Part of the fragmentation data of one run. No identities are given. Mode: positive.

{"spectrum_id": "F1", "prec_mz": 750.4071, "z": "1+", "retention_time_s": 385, "peakList": [[58.9196, 4], [71.9365, 3], [74.0970, 20], [121.9220, 5], [134.0025, 4], [156.0951, 4], [213.1901, 5], [303.3392, 10], [405.9438, 4], [471.1471, 5], [638.3020, 5], [693.3507, 25], [709.2527, 6], [709.3809, 100], [750.4067, 7]]}

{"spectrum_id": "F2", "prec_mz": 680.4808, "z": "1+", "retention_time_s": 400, "peakList": [[57.0706, 11], [74.0970, 100], [94.0562, 3], [96.8575, 3], [217.0190, 5], [217.0446, 17], [289.2361, 3], [295.0196, 3], [303.3259, 5], [495.2667, 9], [551.3280, 4]]}

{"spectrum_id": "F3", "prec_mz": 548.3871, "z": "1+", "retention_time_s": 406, "peakList": [[57.0707, 11], [58.9874, 6], [74.0971, 100], [87.9104, 5], [192.0668, 7], [210.1852, 12], [211.1876, 7], [232.7891, 7], [303.3389, 9], [507.2513, 7], [515.7417, 7]]}

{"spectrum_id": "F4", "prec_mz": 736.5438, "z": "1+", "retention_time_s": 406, "peakList": [[57.0706, 12], [74.0971, 100], [303.3390, 3], [383.1404, 5], [439.2065, 8], [495.2670, 11], [551.3270, 6], [607.3901, 3]]}

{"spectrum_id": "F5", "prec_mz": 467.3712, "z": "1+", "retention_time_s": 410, "peakList": [[73.0163, 6], [219.0470, 11], [219.0677, 12], [254.2475, 11], [282.2795, 10], [303.3205, 8], [467.3700, 100]]}

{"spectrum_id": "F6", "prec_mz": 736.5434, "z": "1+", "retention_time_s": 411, "peakList": [[57.0706, 11], [74.0970, 100], [303.3192, 4], [327.0772, 3], [383.1407, 6], [439.2028, 8], [495.2660, 12], [551.3293, 6], [607.3884, 4]]}

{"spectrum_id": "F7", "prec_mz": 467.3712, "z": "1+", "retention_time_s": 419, "peakList": [[190.1032, 8], [219.0501, 16], [254.2471, 9], [282.2790, 9], [303.3328, 10], [349.4333, 6], [467.3693, 100]]}

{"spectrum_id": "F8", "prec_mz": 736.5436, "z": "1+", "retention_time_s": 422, "peakList": [[57.0705, 15], [74.0970, 100], [303.3217, 4], [327.0773, 2], [383.1400, 6], [439.2032, 8], [495.2653, 10], [551.3245, 4], [607.3865, 3]]}

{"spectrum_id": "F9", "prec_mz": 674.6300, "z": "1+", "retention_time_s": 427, "peakList": [[54.0445, 6], [55.0673, 6], [57.0706, 15], [74.0970, 100], [79.0783, 7], [84.9657, 6], [102.8605, 6], [219.1394, 30], [248.1544, 7], [268.7565, 6], [303.3380, 9], [611.1218, 6]]}

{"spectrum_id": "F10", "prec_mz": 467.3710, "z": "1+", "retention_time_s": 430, "peakList": [[254.2472, 12], [282.2789, 10], [303.3270, 7], [410.7444, 5], [445.5128, 7], [467.3701, 100]]}

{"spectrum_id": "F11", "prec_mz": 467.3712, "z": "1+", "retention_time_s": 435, "peakList": [[51.9291, 5], [125.1687, 5], [217.7503, 11], [219.0684, 9], [254.2478, 14], [282.2790, 11], [303.3254, 6], [319.3390, 5], [359.0524, 5], [467.3710, 100]]}

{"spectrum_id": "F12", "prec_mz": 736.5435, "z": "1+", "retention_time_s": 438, "peakList": [[57.0705, 13], [74.0971, 100], [219.0577, 3], [219.0792, 3], [303.3346, 2], [327.0786, 3], [383.1415, 4], [439.2030, 5], [495.2673, 11], [551.3273, 6], [607.3893, 4]]}

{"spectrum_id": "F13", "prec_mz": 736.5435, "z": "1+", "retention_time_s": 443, "peakList": [[57.0705, 13], [74.0970, 100], [217.8712, 3], [217.8978, 6], [327.0794, 2], [383.1407, 5], [439.2030, 8], [495.2671, 11], [551.3272, 4], [607.3916, 3]]}

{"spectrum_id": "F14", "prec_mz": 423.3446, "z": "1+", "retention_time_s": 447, "peakList": [[73.9519, 4], [91.0854, 4], [218.1062, 11], [218.1383, 6], [303.3178, 6], [423.3438, 100]]}

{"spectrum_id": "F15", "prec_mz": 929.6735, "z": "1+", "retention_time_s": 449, "peakList": [[71.8754, 4], [74.0969, 9], [217.8778, 11], [217.9032, 11], [268.2642, 4], [270.9035, 4], [303.3375, 7], [466.5230, 4], [788.6749, 4], [929.6728, 100]]}

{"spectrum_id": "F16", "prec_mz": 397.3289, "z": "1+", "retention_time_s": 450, "peakList": [[174.0240, 5], [219.0633, 18], [367.8052, 6], [372.0289, 6], [397.3295, 100]]}

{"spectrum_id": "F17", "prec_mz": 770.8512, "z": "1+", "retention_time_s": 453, "peakList": [[90.9771, 69], [158.9641, 64], [226.9515, 100], [294.9399, 3], [362.9258, 8]]}

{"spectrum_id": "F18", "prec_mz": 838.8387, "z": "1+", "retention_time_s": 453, "peakList": [[90.9771, 50], [158.9641, 54], [226.9514, 100], [294.9394, 6], [362.9263, 17], [430.9136, 5]]}

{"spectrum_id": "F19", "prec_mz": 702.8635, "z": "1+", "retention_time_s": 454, "peakList": [[90.9771, 76], [158.9641, 62], [219.0670, 2], [226.9514, 100], [294.9387, 2], [362.9247, 4]]}

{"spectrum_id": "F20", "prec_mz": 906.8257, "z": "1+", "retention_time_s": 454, "peakList": [[90.9771, 45], [158.9641, 49], [226.9514, 100], [294.9387, 6], [362.9261, 21], [430.9133, 8]]}

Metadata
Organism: Staphylococcus
MS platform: Q Exactive HF
Study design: Butanol-extracted peptides from bacterial culture supernatants of Staphylococcus were analysed by non-targeted LC-MS/MS. The design includes heterologous expression of an antimicrobial peptide gene cluster and knockouts of individual cluster genes, plus cultures in different media.
Preparation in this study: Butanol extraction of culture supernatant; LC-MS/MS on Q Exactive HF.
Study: Staphylococcus epidermidis antimicrobial peptides and heterologous BGC knockout
Keywords: Antimicrobial Peptides, Non-targeted Metabolomics
Repository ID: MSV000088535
